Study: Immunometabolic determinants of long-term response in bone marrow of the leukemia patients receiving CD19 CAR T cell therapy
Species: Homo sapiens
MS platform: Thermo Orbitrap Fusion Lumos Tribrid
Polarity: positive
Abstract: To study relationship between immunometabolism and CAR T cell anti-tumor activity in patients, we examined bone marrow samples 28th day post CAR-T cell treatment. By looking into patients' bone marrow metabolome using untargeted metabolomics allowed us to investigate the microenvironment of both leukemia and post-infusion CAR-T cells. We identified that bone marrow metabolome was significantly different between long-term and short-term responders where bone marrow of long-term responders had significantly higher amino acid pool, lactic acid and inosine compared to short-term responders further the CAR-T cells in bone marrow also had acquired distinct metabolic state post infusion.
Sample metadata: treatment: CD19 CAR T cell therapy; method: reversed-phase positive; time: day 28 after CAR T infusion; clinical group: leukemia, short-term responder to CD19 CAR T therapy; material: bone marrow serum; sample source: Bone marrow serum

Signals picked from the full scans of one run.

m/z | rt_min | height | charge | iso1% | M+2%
666.963 | 9.74 | 6.4e5 | 2 | 66 | -
570.473 | 9.75 | 5.0e6 | 1 | 36 | -
199.169 | 9.75 | 4.4e6 | - | - | -
366.285 | 9.75 | 2.1e6 | - | - | -
371.240 | 9.75 | 1.5e6 | - | - | -
349.258 | 9.75 | 1.4e6 | - | - | -
770.536 | 9.75 | 1.2e6 | - | - | -
820.599 | 9.76 | 4.6e6 | 1 | 38 | 12
534.378 | 9.76 | 9.7e5 | - | - | -
655.941 | 9.76 | 7.6e5 | 2 | 63 | -
644.951 | 9.76 | 6.9e5 | 2 | 76 | -
101.011 | 9.76 | 6.4e5 | - | - | -
116.962 | 9.77 | 5.1e6 | - | - | -
653.464 | 9.77 | 4.1e6 | 2 | 77 | -
527.877 | 9.77 | 1.3e6 | 1 | 26 | -
490.280 | 9.77 | 1.2e6 | - | - | -
519.702 | 9.77 | 8.3e5 | 3 | 87 | -
361.274 | 9.77 | 7.5e5 | - | - | -
612.425 | 9.77 | 7.1e5 | 3 | 80 | -
538.868 | 9.77 | 7.1e5 | 2 | 75 | -
478.293 | 9.78 | 2.1e6 | - | - | -
337.274 | 9.78 | 7.3e5 | - | - | -
633.928 | 9.78 | 7.3e5 | - | - | -
342.300 | 9.78 | 6.1e5 | - | - | -
431.316 | 9.79 | 4.2e6 | 1 | 32 | -
297.243 | 9.79 | 1.7e6 | 1 | 20 | -
285.095 | 9.79 | 1.6e6 | 1 | 18 | -
771.038 | 9.79 | 1.3e6 | 2 | 47 | -
279.232 | 9.79 | 1.0e6 | - | - | -
112.520 | 9.79 | 9.1e5 | - | - | -
622.937 | 9.79 | 8.9e5 | 2 | 52 | -
597.751 | 9.79 | 8.3e5 | 3 | 99 | -
1010.718 | 9.79 | 7.0e5 | 1 | 62 | -
123.080 | 9.80 | 2.6e6 | - | - | -
727.513 | 9.80 | 1.1e6 | - | - | -
583.212 | 9.80 | 7.9e5 | - | - | -
420.260 | 9.80 | 5.8e5 | - | - | -
776.573 | 9.81 | 4.6e6 | 1 | 40 | 12
586.453 | 9.81 | 2.1e6 | 1 | 38 | -
292.110 | 9.81 | 1.6e6 | - | - | -
505.863 | 9.81 | 1.2e6 | 2 | 64 | -
291.610 | 9.81 | 1.1e6 | - | - | -
583.076 | 9.81 | 1.0e6 | 3 | 76 | -
283.630 | 9.81 | 9.2e5 | - | - | -
505.027 | 9.81 | 6.3e5 | - | - | -
611.915 | 9.81 | 6.2e5 | - | - | -
592.411 | 9.81 | 6.0e5 | - | - | -
516.855 | 9.81 | 5.8e5 | 2 | 80 | -
115.964 | 9.82 | 4.3e6 | - | - | -
200.201 | 9.82 | 3.0e6 | - | - | -
748.523 | 9.82 | 2.4e6 | 2 | 72 | -
600.924 | 9.82 | 8.5e5 | 2 | 72 | -
726.510 | 9.83 | 3.7e6 | 2 | 69 | -
967.696 | 9.83 | 7.1e5 | - | - | -
690.474 | 9.83 | 5.9e5 | - | - | -
492.364 | 9.84 | 4.6e6 | 2 | 48 | -
483.851 | 9.84 | 1.4e6 | 2 | 42 | -
568.400 | 9.84 | 8.5e5 | 3 | 116 | -
256.679 | 9.84 | 8.2e5 | - | - | -
553.725 | 9.84 | 8.0e5 | - | - | -
494.841 | 9.84 | 5.8e5 | - | - | -
704.497 | 9.85 | 3.6e6 | 2 | 76 | -
279.610 | 9.85 | 2.1e6 | - | - | -
280.109 | 9.85 | 1.9e6 | 2 | 55 | -
122.096 | 9.85 | 1.6e6 | - | - | -
559.211 | 9.85 | 1.1e6 | - | - | -
524.275 | 9.85 | 8.9e5 | - | - | -
579.412 | 9.85 | 7.1e5 | - | - | -
631.774 | 9.85 | 6.1e5 | 3 | 105 | -
669.282 | 9.85 | 6.0e5 | - | - | -
587.424 | 9.86 | 5.1e6 | 1 | 27 | -
361.274 | 9.86 | 1.3e6 | - | - | -
239.164 | 9.86 | 1.3e6 | - | - | -
966.693 | 9.86 | 1.2e6 | - | - | -
267.172 | 9.86 | 1.1e6 | - | - | -
204.138 | 9.87 | 4.0e6 | - | - | -
732.547 | 9.87 | 3.6e6 | 1 | 39 | 10
235.169 | 9.87 | 3.4e6 | 1 | 15 | -
512.334 | 9.87 | 2.2e6 | 1 | 35 | -
922.667 | 9.87 | 1.6e6 | 1 | 55 | 29
283.079 | 9.87 | 1.0e6 | - | - | -
115.964 | 9.88 | 4.1e6 | - | - | -
461.837 | 9.88 | 1.2e6 | 2 | 47 | -
556.897 | 9.88 | 1.1e6 | 2 | 56 | -
101.011 | 9.88 | 8.0e5 | - | - | -
249.185 | 9.88 | 7.5e5 | - | - | -
682.484 | 9.89 | 4.4e6 | 2 | 72 | -
587.926 | 9.89 | 3.7e6 | 2 | 37 | -
470.350 | 9.89 | 3.2e6 | 2 | 51 | -
337.274 | 9.89 | 1.9e6 | - | - | -
268.109 | 9.89 | 1.7e6 | 2 | 32 | -
267.610 | 9.89 | 1.5e6 | - | - | -
542.426 | 9.89 | 1.1e6 | - | - | -
578.911 | 9.89 | 1.0e6 | - | - | -
567.888 | 9.89 | 1.0e6 | - | - | -
554.060 | 9.89 | 9.4e5 | - | - | -
535.211 | 9.89 | 8.2e5 | - | - | -
500.275 | 9.89 | 7.7e5 | - | - | -
534.212 | 9.89 | 7.3e5 | - | - | -
539.050 | 9.90 | 1.1e6 | 3 | 101 | -
799.557 | 9.90 | 9.1e5 | 2 | 91 | -
471.353 | 9.90 | 7.0e5 | - | - | -
617.098 | 9.90 | 7.0e5 | 3 | 121 | -
589.902 | 9.90 | 6.8e5 | - | - | -
674.472 | 9.90 | 5.9e5 | - | - | -
508.376 | 9.91 | 3.3e6 | 1 | 31 | -
178.289 | 9.91 | 1.9e6 | - | - | -
474.306 | 9.91 | 6.7e5 | - | - | -
777.544 | 9.92 | 1.2e6 | 2 | 110 | -
439.824 | 9.92 | 7.3e5 | - | - | -
101.010 | 9.92 | 6.6e5 | - | - | -
115.964 | 9.93 | 4.6e6 | - | - | -
448.338 | 9.93 | 1.6e6 | 2 | 48 | -
101.012 | 9.93 | 9.5e5 | - | - | -
651.958 | 9.93 | 8.1e5 | 2 | 86 | -
154.990 | 9.93 | 7.9e5 | - | - | -
662.949 | 9.93 | 6.4e5 | - | - | -
660.471 | 9.94 | 4.7e6 | 2 | 68 | -
878.640 | 9.94 | 2.5e6 | 1 | 47 | -
688.520 | 9.94 | 2.5e6 | 1 | 40 | -
755.532 | 9.94 | 1.8e6 | - | - | -
524.709 | 9.94 | 6.7e5 | - | - | -
543.398 | 9.95 | 5.1e6 | 2 | 58 | -
534.884 | 9.95 | 1.2e6 | 2 | 63 | -
110.020 | 9.95 | 9.6e5 | - | - | -
602.758 | 9.95 | 9.5e5 | - | - | -
588.082 | 9.95 | 9.1e5 | - | - | -
545.876 | 9.95 | 7.6e5 | 2 | 68 | -
638.458 | 9.96 | 4.4e6 | 2 | 79 | -
573.406 | 9.96 | 9.3e5 | - | - | -
528.309 | 9.97 | 4.3e6 | 1 | 31 | -
178.288 | 9.97 | 2.1e6 | - | - | -
756.032 | 9.97 | 1.8e6 | - | - | -
629.945 | 9.97 | 8.3e5 | 2 | 60 | -
207.101 | 9.97 | 7.5e5 | - | - | -
416.265 | 9.98 | 2.0e6 | 1 | 25 | -
444.296 | 9.98 | 8.9e5 | - | - | -
421.220 | 9.98 | 8.9e5 | - | - | -
513.373 | 9.98 | 7.2e5 | - | - | -
399.238 | 9.98 | 6.6e5 | - | - | -
850.591 | 9.98 | 6.4e5 | 2 | 61 | -
214.216 | 9.98 | 6.1e5 | - | - | -
639.461 | 9.99 | 1.6e6 | - | - | -
587.748 | 9.99 | 8.1e5 | - | - | -
616.445 | 9.99 | 4.8e6 | 2 | 69 | -
521.385 | 9.99 | 4.4e6 | 2 | 54 | -
733.518 | 9.99 | 2.7e6 | 2 | 100 | -
834.614 | 9.99 | 2.6e6 | 1 | 56 | 19
113.017 | 9.99 | 2.2e6 | - | - | -
573.073 | 9.99 | 1.3e6 | - | - | -
101.011 | 9.99 | 8.8e5 | - | - | -
526.376 | 9.99 | 7.2e5 | - | - | -
640.936 | 9.99 | 6.2e5 | 2 | 85 | -
573.741 | 9.99 | 6.1e5 | - | - | -
559.066 | 9.99 | 5.8e5 | - | - | -
1024.734 | 9.99 | 5.8e5 | 1 | 69 | -
357.300 | 10.00 | 2.2e6 | - | - | -
275.626 | 10.00 | 1.6e6 | - | - | -
276.125 | 10.00 | 1.4e6 | 2 | 56 | -
339.289 | 10.00 | 1.2e6 | - | - | -
512.871 | 10.00 | 1.1e6 | - | - | -
607.932 | 10.00 | 8.7e5 | 2 | 80 | -
265.253 | 10.00 | 8.1e5 | - | - | -
397.293 | 10.00 | 7.1e5 | - | - | -
551.242 | 10.00 | 6.5e5 | - | - | -
651.122 | 10.00 | 5.7e5 | - | - | -
711.505 | 10.01 | 3.0e6 | 1 | 34 | -
174.128 | 10.01 | 1.4e6 | - | - | -
636.780 | 10.01 | 9.3e5 | - | - | -
645.498 | 10.01 | 8.7e5 | - | - | -
622.105 | 10.01 | 6.2e5 | 3 | 68 | -
516.306 | 10.01 | 6.0e5 | - | - | -
101.509 | 10.02 | 1.9e6 | - | - | -
702.992 | 10.02 | 6.0e5 | - | - | -
178.288 | 10.03 | 1.6e6 | - | - | -
644.494 | 10.03 | 1.3e6 | - | - | -
499.372 | 10.04 | 3.2e6 | 2 | 50 | -
101.011 | 10.04 | 1.0e6 | - | - | -
178.291 | 10.04 | 8.6e5 | - | - | -
621.770 | 10.04 | 6.6e5 | - | - | -
829.080 | 10.04 | 6.4e5 | - | - | -
807.066 | 10.04 | 6.2e5 | - | - | -
594.432 | 10.05 | 4.7e6 | 2 | 72 | -
115.964 | 10.05 | 4.6e6 | - | - | -
395.206 | 10.05 | 2.5e6 | 1 | 23 | -
512.285 | 10.05 | 2.5e6 | - | - | -
712.007 | 10.05 | 2.3e6 | 1 | 18 | -
489.210 | 10.05 | 1.9e6 | - | - | -
312.634 | 10.05 | 1.8e6 | - | - | -
112.520 | 10.05 | 1.3e6 | - | - | -
543.721 | 10.05 | 1.1e6 | 3 | 65 | -
813.684 | 10.05 | 1.1e6 | - | - | -
585.919 | 10.05 | 9.5e5 | 2 | 88 | -
619.424 | 10.05 | 7.2e5 | - | - | -
596.909 | 10.05 | 7.1e5 | 2 | 65 | -
689.492 | 10.06 | 3.2e6 | 2 | 78 | -
399.251 | 10.06 | 2.7e6 | 1 | 24 | -
790.588 | 10.06 | 2.4e6 | 1 | 50 | -
113.017 | 10.06 | 2.3e6 | - | - | -
980.708 | 10.06 | 1.0e6 | 1 | 63 | -
454.293 | 10.06 | 9.8e5 | - | - | -
490.858 | 10.06 | 8.3e5 | 2 | 78 | -
636.446 | 10.06 | 6.9e5 | - | - | -
529.046 | 10.06 | 6.2e5 | - | - | -
151.096 | 10.07 | 2.6e6 | - | - | -
194.603 | 10.07 | 2.2e6 | - | - | -
396.332 | 10.07 | 1.9e6 | - | - | -
195.102 | 10.07 | 1.7e6 | - | - | -
247.227 | 10.07 | 1.5e6 | - | - | -
195.123 | 10.07 | 1.4e6 | - | - | -
143.981 | 10.07 | 1.3e6 | - | - | -
379.305 | 10.07 | 1.2e6 | - | - | -
670.803 | 10.07 | 8.0e5 | - | - | -
558.732 | 10.07 | 7.9e5 | - | - | -
607.095 | 10.07 | 7.6e5 | 3 | 114 | -
269.209 | 10.07 | 7.4e5 | - | - | -
680.979 | 10.07 | 7.0e5 | 2 | 57 | -
133.086 | 10.07 | 6.3e5 | - | - | -
572.418 | 10.08 | 4.3e6 | - | - | -
784.551 | 10.08 | 1.3e6 | 2 | 107 | -
563.905 | 10.08 | 8.7e5 | 2 | 67 | -
429.373 | 10.08 | 5.9e5 | - | - | -
355.284 | 10.09 | 3.1e6 | - | - | -
477.358 | 10.09 | 2.2e6 | 2 | 54 | -
675.543 | 10.09 | 2.0e6 | 1 | 48 | -
936.682 | 10.09 | 1.7e6 | - | - | -
113.964 | 10.09 | 1.2e6 | - | - | -
592.420 | 10.09 | 8.6e5 | 3 | 76 | -
763.542 | 10.09 | 7.8e5 | - | - | -
395.277 | 10.09 | 7.6e5 | - | - | -
575.256 | 10.09 | 7.0e5 | - | - | -
380.168 | 10.10 | 1.7e6 | 1 | 28 | -
350.157 | 10.10 | 1.5e6 | - | - | -
253.105 | 10.10 | 9.9e5 | - | - | -
574.897 | 10.10 | 6.7e5 | 2 | 68 | -
529.380 | 10.10 | 6.7e5 | - | - | -
468.845 | 10.10 | 6.3e5 | - | - | -
115.964 | 10.11 | 4.0e6 | - | - | -
178.288 | 10.11 | 2.9e6 | - | - | -
504.309 | 10.11 | 2.9e6 | 1 | 29 | -
762.539 | 10.11 | 1.7e6 | 2 | 88 | -
362.157 | 10.11 | 1.3e6 | - | - | -
158.986 | 10.11 | 1.3e6 | - | - | -
600.468 | 10.11 | 8.3e5 | - | - | -
670.465 | 10.11 | 8.1e5 | - | - | -
120.025 | 10.11 | 6.0e5 | - | - | -
655.792 | 10.11 | 5.9e5 | 3 | 86 | -
658.966 | 10.11 | 5.8e5 | - | - | -
667.479 | 10.12 | 3.7e6 | 2 | 80 | -
572.920 | 10.12 | 2.7e6 | 2 | 48 | -
746.563 | 10.12 | 1.7e6 | - | - | -
937.686 | 10.12 | 8.1e5 | - | - | -
269.248 | 10.12 | 7.8e5 | - | - | -
368.425 | 10.12 | 2.6e6 | - | - | -
217.105 | 10.12 | 1.4e6 | - | - | -
288.634 | 10.12 | 1.2e6 | - | - | -
577.745 | 10.12 | 8.0e5 | 3 | 110 | -
223.989 | 10.12 | 7.8e5 | - | - | -
805.557 | 10.12 | 6.6e5 | - | - | -
469.347 | 10.12 | 6.2e5 | - | - | -
528.308 | 10.13 | 4.0e6 | 1 | 41 | -
184.073 | 10.13 | 1.2e6 | - | - | -
646.467 | 10.13 | 9.6e5 | - | - | -
636.952 | 10.13 | 7.3e5 | 2 | 69 | -
478.329 | 10.13 | 6.4e5 | - | - | -
645.466 | 10.14 | 3.5e6 | 2 | 71 | -
149.023 | 10.14 | 1.5e6 | - | - | -
279.159 | 10.14 | 1.3e6 | - | - | -
286.907 | 10.14 | 7.6e5 | - | - | -
380.243 | 10.14 | 6.5e5 | - | - | -
740.526 | 10.15 | 2.3e6 | 2 | 66 | -
892.656 | 10.15 | 1.5e6 | - | - | -
292.127 | 10.15 | 7.4e5 | - | - | -
747.566 | 10.15 | 7.0e5 | - | - | -
647.943 | 10.15 | 6.1e5 | 2 | 53 | -
566.321 | 10.16 | 3.5e6 | 1 | 33 | -
601.258 | 10.16 | 3.4e6 | 1 | 39 | -
550.406 | 10.16 | 3.3e6 | 2 | 81 | -
572.800 | 10.16 | 2.8e6 | 2 | 73 | -
178.290 | 10.16 | 2.6e6 | - | - | -
600.260 | 10.16 | 1.6e6 | - | - | -
572.300 | 10.16 | 1.3e6 | - | - | -
563.068 | 10.16 | 9.8e5 | - | - | -
1087.671 | 10.16 | 9.5e5 | - | - | -
777.232 | 10.16 | 9.5e5 | - | - | -
641.118 | 10.16 | 8.3e5 | 3 | 113 | -
836.087 | 10.16 | 7.7e5 | - | - | -
299.634 | 10.16 | 6.4e5 | - | - | -
601.758 | 10.16 | 5.8e5 | - | - | -
704.826 | 10.16 | 5.8e5 | - | - | -
829.614 | 10.16 | 5.8e5 | - | - | -
113.017 | 10.17 | 2.7e6 | - | - | -
352.594 | 10.17 | 1.2e6 | 2 | 62 | -
455.346 | 10.17 | 1.2e6 | 2 | 33 | -
541.893 | 10.17 | 1.0e6 | - | - | -
352.095 | 10.17 | 9.9e5 | - | - | -
101.011 | 10.17 | 8.9e5 | - | - | -
123.080 | 10.18 | 3.3e6 | - | - | -
690.150 | 10.18 | 8.7e5 | - | - | -
893.659 | 10.18 | 7.2e5 | - | - | -
283.225 | 10.18 | 6.4e5 | - | - | -
612.101 | 10.18 | 5.8e5 | - | - | -
327.251 | 10.19 | 4.7e6 | 1 | 20 | -
528.392 | 10.19 | 2.5e6 | 2 | 69 | -
349.295 | 10.19 | 2.3e6 | 1 | 17 | -
366.321 | 10.19 | 1.7e6 | 1 | 26 | -
261.243 | 10.19 | 1.1e6 | - | - | -
394.353 | 10.19 | 6.9e5 | - | - | -
563.403 | 10.19 | 6.7e5 | - | - | -
115.964 | 10.20 | 4.6e6 | - | - | -
718.513 | 10.20 | 2.2e6 | 2 | 73 | -
276.622 | 10.20 | 1.5e6 | - | - | -
284.911 | 10.20 | 1.4e6 | - | - | -
776.232 | 10.20 | 1.3e6 | - | - | -
112.519 | 10.20 | 1.2e6 | - | - | -
511.211 | 10.20 | 1.0e6 | - | - | -
313.274 | 10.20 | 1.0e6 | - | - | -
626.439 | 10.20 | 8.4e5 | 3 | 73 | -
276.123 | 10.20 | 8.3e5 | - | - | -
436.282 | 10.20 | 8.0e5 | - | - | -
548.728 | 10.20 | 7.6e5 | - | - | -
371.277 | 10.20 | 6.8e5 | - | - | -
167.986 | 10.20 | 6.0e5 | - | - | -
355.284 | 10.21 | 3.6e6 | 1 | 20 | -
623.453 | 10.21 | 3.4e6 | 2 | 65 | -
395.277 | 10.21 | 1.3e6 | - | - | -
351.330 | 10.21 | 1.1e6 | - | - | -
702.535 | 10.21 | 7.1e5 | - | - | -
519.879 | 10.21 | 5.9e5 | - | - | -
101.509 | 10.22 | 2.6e6 | - | - | -
480.308 | 10.22 | 1.2e6 | - | - | -
614.939 | 10.22 | 6.6e5 | - | - | -
603.917 | 10.22 | 6.4e5 | - | - | -
597.426 | 10.22 | 6.3e5 | - | - | -
141.994 | 10.23 | 2.3e6 | - | - | -
611.766 | 10.23 | 7.2e5 | - | - | -
675.140 | 10.23 | 6.4e5 | 3 | 100 | -
814.687 | 10.23 | 6.0e5 | - | - | -
311.896 | 10.23 | 5.8e5 | - | - | -
848.630 | 10.24 | 1.4e6 | 1 | 50 | -
759.572 | 10.24 | 1.3e6 | - | - | -
497.866 | 10.24 | 6.0e5 | - | - | -
601.440 | 10.25 | 3.6e6 | 2 | 47 | -
696.500 | 10.25 | 2.2e6 | 2 | 80 | -
791.560 | 10.25 | 1.1e6 | 2 | 77 | -
597.092 | 10.25 | 6.5e5 | - | - | -
788.612 | 10.25 | 6.4e5 | - | - | -
592.927 | 10.25 | 6.4e5 | - | - | -
738.848 | 10.25 | 6.2e5 | - | - | -
123.080 | 10.26 | 3.3e6 | - | - | -
506.379 | 10.26 | 1.7e6 | 2 | 86 | -
101.011 | 10.26 | 1.1e6 | - | - | -
379.243 | 10.26 | 8.1e5 | - | - | -
723.838 | 10.26 | 6.3e5 | - | - | -
156.991 | 10.27 | 3.4e6 | - | - | -
100.513 | 10.27 | 3.2e6 | - | - | -
117.959 | 10.27 | 2.0e6 | - | - | -
112.520 | 10.27 | 1.5e6 | - | - | -
209.013 | 10.27 | 7.9e5 | - | - | -
660.799 | 10.27 | 7.2e5 | - | - | -
560.799 | 10.27 | 5.8e5 | - | - | -
355.284 | 10.28 | 5.1e6 | - | - | -
395.277 | 10.28 | 2.9e6 | - | - | -
674.486 | 10.28 | 2.2e6 | 2 | 97 | -
165.991 | 10.28 | 1.5e6 | - | - | -
473.363 | 10.28 | 7.7e5 | - | - | -
337.274 | 10.28 | 6.8e5 | - | - | -
716.523 | 10.28 | 6.7e5 | - | - | -
340.095 | 10.29 | 2.0e6 | - | - | -
240.100 | 10.29 | 8.2e5 | - | - | -
339.596 | 10.29 | 8.1e5 | - | - | -
613.234 | 10.29 | 7.9e5 | - | - | -
778.230 | 10.29 | 6.6e5 | - | - | -
280.127 | 10.29 | 6.3e5 | - | - | -
350.327 | 10.29 | 4.9e6 | - | - | -
548.300 | 10.29 | 4.5e6 | - | - | -
576.759 | 10.29 | 1.6e6 | - | - | -
261.242 | 10.29 | 1.4e6 | - | - | -
769.548 | 10.29 | 1.2e6 | 2 | 77 | -
622.265 | 10.29 | 1.1e6 | - | - | -
804.604 | 10.29 | 1.1e6 | 1 | 41 | -
577.759 | 10.29 | 1.0e6 | - | - | -
808.465 | 10.29 | 9.8e5 | 2 | 133 | -
290.630 | 10.29 | 7.8e5 | - | - | -
631.447 | 10.29 | 7.7e5 | - | - | -
645.790 | 10.29 | 6.5e5 | 3 | 85 | -
800.580 | 10.29 | 5.8e5 | - | - | -
1039.671 | 10.30 | 2.3e6 | 1 | 64 | 21
579.427 | 10.30 | 2.3e6 | 2 | 61 | -
502.329 | 10.30 | 1.4e6 | - | - | -
726.187 | 10.30 | 8.2e5 | 1 | 64 | -
582.751 | 10.30 | 7.9e5 | - | - | -
340.594 | 10.31 | 1.7e6 | 2 | 64 | -
287.634 | 10.31 | 1.0e6 | - | - | -
660.466 | 10.31 | 8.6e5 | - | - | -
108.517 | 10.32 | 1.2e6 | - | - | -
694.822 | 10.32 | 8.6e5 | - | - | -
725.189 | 10.32 | 7.1e5 | - | - | -
701.559 | 10.33 | 4.9e6 | - | - | -
780.553 | 10.33 | 4.8e6 | 1 | 51 | -
